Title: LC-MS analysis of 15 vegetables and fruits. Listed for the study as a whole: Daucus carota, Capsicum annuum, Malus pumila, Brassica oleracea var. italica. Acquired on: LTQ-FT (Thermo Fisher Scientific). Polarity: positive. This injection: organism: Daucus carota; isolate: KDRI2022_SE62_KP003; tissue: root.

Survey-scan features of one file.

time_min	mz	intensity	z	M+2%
103.29	468.282	1.8e4	-	-
103.29	1221.370	1.6e4	-	-
103.29	694.490	1.4e4	-	-
103.29	676.375	1.1e4	-	-
103.29	452.279	9.7e3	-	-
103.29	376.232	7.1e3	-	-
103.37	617.418	1.9e4	-	-
103.37	498.285	1.6e4	-	-
103.37	510.295	1.6e4	-	-
103.37	486.288	1.4e4	-	-
103.37	544.300	7.5e3	-	-
103.40	470.266	1.7e4	-	-
103.40	480.284	1.6e4	-	-
103.40	496.294	1.4e4	-	-
103.40	404.264	9.4e3	-	-
103.44	496.422	3.1e4	-	-
103.44	704.191	2.5e4	-	-
103.44	645.584	1.7e4	-	-
103.44	1124.111	1.7e4	-	-
103.44	522.320	1.6e4	-	-
103.44	708.518	1.4e4	-	-
103.44	776.227	1.2e4	-	-
103.44	562.325	1.0e4	-	-
103.48	618.420	2.2e4	-	-
103.52	552.331	1.5e4	-	-
103.52	582.354	1.4e4	-	-
103.55	964.821	2.8e4	-	-
103.55	500.272	1.1e4	-	-
103.55	568.343	1.1e4	-	-
103.55	544.448	1.1e4	-	-
103.55	776.232	7.3e3	-	-
103.59	540.308	1.5e4	-	-
103.59	550.323	1.0e4	-	-
103.59	457.352	8.9e3	-	-
103.62	613.843	3.3e4	-	-
103.62	736.606	2.0e4	-	-
103.62	1381.103	1.7e4	-	-
103.62	602.342	1.5e4	-	-
103.62	476.295	1.2e4	-	-
103.65	508.301	1.6e4	-	-
103.65	412.255	1.5e4	-	-
103.65	462.272	1.2e4	-	-
103.69	613.688	2.3e4	-	-
103.69	452.396	1.9e4	-	-
103.69	492.296	1.3e4	-	-
103.69	556.320	1.3e4	-	-
103.73	466.267	1.8e4	-	-
103.73	510.299	1.8e4	-	-
103.73	496.281	1.6e4	-	-
103.73	598.342	1.0e4	-	-
103.77	450.270	1.7e4	-	-
103.77	839.157	1.5e4	-	-
103.77	210.135	1.4e4	-	-
103.77	586.345	1.3e4	-	-
103.77	452.285	1.2e4	-	-
103.77	534.331	1.2e4	-	-
103.77	398.238	1.0e4	-	-
103.77	410.275	8.1e3	-	-
103.81	310.310	2.2e4	-	-
103.81	494.295	1.8e4	-	-
103.81	614.330	1.4e4	-	-
103.84	486.293	1.3e4	-	-
103.88	356.316	3.1e4	-	-
103.88	939.290	2.4e4	1	-
103.88	512.301	2.0e4	-	-
103.88	480.279	1.5e4	-	-
103.88	655.568	1.3e4	-	-
103.88	420.258	1.0e4	-	-
103.91	484.278	2.3e4	-	-
103.91	508.312	1.9e4	-	-
103.94	554.315	1.8e4	-	-
103.94	406.244	1.3e4	-	-
103.94	582.353	1.2e4	-	-
103.94	442.266	1.1e4	-	-
103.94	616.380	1.1e4	-	-
103.94	937.864	1.0e4	-	-
103.94	776.239	9.4e3	-	-
103.94	954.305	9.4e3	-	-
103.98	938.286	3.1e4	-	-
103.98	394.242	1.2e4	-	-
103.98	366.212	1.1e4	-	-
103.98	484.402	1.0e4	-	-
104.01	748.638	3.2e4	-	-
104.01	526.318	1.8e4	-	-
104.01	392.228	1.4e4	-	-
104.01	266.234	6.2e3	-	-
104.05	599.410	5.4e4	-	-
104.05	412.253	1.4e4	-	-
104.05	394.246	1.2e4	-	-
104.05	580.331	1.2e4	-	-
104.08	967.414	2.2e4	-	-
104.08	928.279	1.8e4	-	-
104.12	959.662	2.0e4	-	-
104.12	498.293	1.8e4	-	-
104.12	502.284	1.2e4	-	-
104.15	531.405	1.4e4	-	-
104.15	452.285	1.2e4	-	-
104.15	390.249	9.9e3	-	-
104.19	615.793	2.1e4	-	-
104.19	645.592	1.4e4	-	-
104.19	448.260	1.1e4	-	-
104.19	618.416	1.0e4	-	-
104.22	790.513	1.7e4	-	-
104.22	586.348	1.5e4	-	-
104.22	562.072	1.4e4	-	-
104.22	536.310	1.3e4	-	-
104.22	448.292	1.2e4	-	-
104.22	532.347	5.2e3	-	-
104.26	1220.352	2.0e4	-	-
104.29	271.188	2.6e4	-	-
104.29	1220.365	1.9e4	-	-
104.29	452.280	1.5e4	-	-
104.29	1295.385	1.3e4	-	-
104.29	391.284	5.7e3	-	-
104.33	962.241	2.5e4	-	-
104.33	694.500	1.8e4	-	-
104.33	672.527	1.4e4	-	-
104.33	486.288	1.2e4	-	-
104.33	702.211	1.2e4	-	-
104.36	500.279	1.5e4	-	-
104.36	414.234	1.2e4	-	-
104.39	480.284	2.3e4	-	-
104.39	510.292	1.8e4	-	-
104.39	552.335	1.3e4	-	-
104.43	1223.330	2.1e4	-	-
104.43	464.280	1.5e4	-	-
104.43	470.259	1.4e4	-	-
104.43	410.279	9.9e3	-	-
104.43	695.498	8.1e3	-	-
104.43	432.260	7.7e3	-	-
104.47	610.564	2.5e4	-	-
104.47	663.454	1.3e4	-	-
104.47	422.270	1.2e4	-	-
104.47	500.423	8.9e3	-	-
104.52	297.290	3.6e4	-	-
104.52	194.140	2.4e4	-	-
104.52	847.072	1.6e4	-	-
104.52	540.306	1.5e4	-	-
104.52	472.274	1.3e4	-	-
104.52	422.237	1.3e4	-	-
104.52	392.230	1.2e4	-	-
104.52	610.188	1.0e4	-	-
104.52	364.232	9.9e3	-	-
104.52	418.242	9.1e3	-	-
104.56	256.263	5.1e4	-	-
104.56	600.413	4.1e4	-	-
104.56	568.546	2.8e4	-	-
104.56	538.322	1.7e4	-	-
104.56	542.320	1.7e4	-	-
104.56	670.708	1.5e4	-	-
104.56	476.283	1.3e4	-	-
104.60	380.228	1.4e4	-	-
104.60	456.280	1.2e4	-	-
104.60	602.334	1.0e4	-	-
104.64	528.304	1.9e4	-	-
104.64	708.511	1.5e4	-	-
104.64	751.770	1.4e4	-	-
104.64	253.086	6.6e3	-	-
104.67	468.279	1.8e4	-	-
104.67	568.332	1.5e4	-	-
104.67	376.233	1.5e4	-	-
104.67	544.302	1.3e4	-	-
104.67	536.315	1.0e4	-	-
104.67	336.203	8.4e3	-	-
104.67	378.248	8.3e3	-	-
104.67	366.211	8.2e3	-	-
104.70	482.287	2.1e4	-	-
104.70	410.239	1.9e4	-	-
104.70	508.310	1.6e4	-	-
104.70	464.290	1.2e4	-	-
104.70	602.345	9.9e3	-	-
104.70	570.342	6.3e3	-	-
104.74	424.254	1.9e4	-	-
104.74	426.233	1.5e4	-	-
104.74	478.292	1.5e4	-	-
104.74	556.334	1.4e4	-	-
104.74	488.268	1.4e4	-	-
104.77	494.294	1.7e4	-	-
104.77	1224.344	1.4e4	-	-
104.77	410.279	1.3e4	-	-
104.77	586.348	1.1e4	-	-
104.77	364.343	7.9e3	-	-
104.81	1296.349	1.7e4	-	-
104.81	540.449	1.5e4	-	-
104.81	522.305	1.4e4	-	-
104.81	408.223	1.1e4	-	-
104.81	614.329	1.1e4	-	-
104.81	426.271	8.7e3	-	-
104.86	614.739	3.4e4	-	-
104.86	454.265	2.0e4	-	-
104.86	542.314	1.9e4	-	-
104.86	959.690	1.5e4	-	-
104.86	1104.888	1.3e4	-	-
104.86	442.263	8.1e3	-	-
104.90	613.692	2.2e4	-	-
104.90	846.071	1.7e4	-	-
104.90	498.288	1.6e4	-	-
104.90	440.248	1.5e4	-	-
104.90	448.287	1.3e4	-	-
104.90	490.306	1.3e4	-	-
